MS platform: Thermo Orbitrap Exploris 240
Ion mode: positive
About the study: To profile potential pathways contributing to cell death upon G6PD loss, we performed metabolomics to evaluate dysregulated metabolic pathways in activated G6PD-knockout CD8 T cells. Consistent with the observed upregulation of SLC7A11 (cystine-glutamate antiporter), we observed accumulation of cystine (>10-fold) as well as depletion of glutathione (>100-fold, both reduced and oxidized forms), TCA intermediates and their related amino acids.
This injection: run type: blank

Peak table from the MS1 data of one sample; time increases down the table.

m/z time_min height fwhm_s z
183.061 13.07 8.9e3 134 -
346.204 13.07 7.9e3 188 -
502.839 13.07 6.9e3 103 -
358.880 13.07 6.8e3 19 -
203.955 13.07 5.7e3 10 -
268.893 13.10 4.1e4 63 -
162.929 13.10 3.7e4 66 -
326.843 13.10 6.5e3 22 -
319.895 13.10 5.6e3 17 -
446.847 13.10 5.2e3 29 -
176.983 13.10 5.2e3 17 -
285.128 13.10 4.7e3 10 -
120.972 13.10 4.2e3 10 -
286.849 13.13 1.1e4 20 -
154.907 13.13 9.5e3 70 -
228.954 13.13 9.2e3 79 -
283.849 13.13 6.7e3 13 -
136.950 13.13 6.4e3 34 -
268.947 13.13 6.2e3 27 -
280.850 13.13 5.8e3 8 -
372.186 13.13 5.3e3 27 -
286.943 13.13 4.7e3 9 -
212.991 13.16 4.4e4 8 -
150.991 13.16 2.3e4 10 -
284.848 13.16 7.9e3 13 -
196.923 13.16 7.8e3 13 -
570.848 13.16 6.9e3 140 -
390.832 13.16 4.8e3 21 -
195.128 13.16 4.7e3 17 -
370.919 13.19 5.9e3 163 -
164.017 13.19 4.9e3 12 -
292.908 13.22 7.1e3 31 -
195.129 13.22 5.7e3 17 -
173.078 13.24 3.8e4 37 -
318.264 13.24 3.2e4 332 -
477.299 13.24 1.8e4 342 -
196.941 13.24 1.4e4 42 -
156.948 13.24 1.2e4 42 -
357.283 13.24 5.7e3 124 -
162.112 13.27 6.7e4 15 -
